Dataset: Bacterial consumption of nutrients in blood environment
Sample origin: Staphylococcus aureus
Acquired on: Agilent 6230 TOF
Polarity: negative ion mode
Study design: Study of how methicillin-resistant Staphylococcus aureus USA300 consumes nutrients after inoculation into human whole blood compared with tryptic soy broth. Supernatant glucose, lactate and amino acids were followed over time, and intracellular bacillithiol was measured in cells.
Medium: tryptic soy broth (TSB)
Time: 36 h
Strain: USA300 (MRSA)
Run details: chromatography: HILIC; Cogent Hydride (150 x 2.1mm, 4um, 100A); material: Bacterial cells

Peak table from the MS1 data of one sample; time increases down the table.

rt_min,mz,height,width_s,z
3.52,662.342,7.4e3,23,-
3.52,468.180,7.4e3,12,-
3.52,459.192,7.2e3,6,-
3.52,633.311,7.1e3,4,-
3.52,269.046,7.1e3,6,-
3.52,484.207,6.5e3,12,-
3.54,214.082,3.1e4,13,-
3.54,328.076,2.8e4,15,-
3.54,367.090,1.7e4,23,-
3.54,370.020,1.5e4,13,-
3.54,308.024,9.1e3,6,-
3.54,479.257,8.8e3,12,-
3.54,378.918,8.2e3,120,-
3.54,397.169,6.7e3,21,-
3.54,495.192,6.7e3,6,-
3.55,413.166,1.7e4,22,-
3.55,273.063,1.6e4,6,-
3.55,483.212,1.4e4,26,-
3.55,361.148,1.1e4,18,-
3.55,711.262,8.2e3,13,-
3.55,520.206,7.7e3,11,-
3.55,310.015,7.4e3,6,-
3.55,549.230,6.3e3,6,-
3.55,604.255,6.2e3,7,-
3.55,577.211,6.1e3,12,-
3.57,328.184,1.9e4,6,-
3.57,499.195,1.8e4,25,-
3.57,488.210,1.5e4,5,-
3.57,430.231,1.1e4,17,-
3.57,466.164,9.3e3,20,-
3.57,459.204,8.9e3,7,-
3.57,307.071,8.7e3,13,-
3.57,961.534,8.5e3,20,-
3.57,312.187,8.2e3,28,-
3.57,302.076,7.5e3,13,-
3.57,256.062,7.3e3,12,-
3.57,558.260,6.3e3,8,-
3.59,292.058,1.4e4,5,-
3.59,457.226,1.3e4,6,-
3.59,235.042,1.1e4,7,-
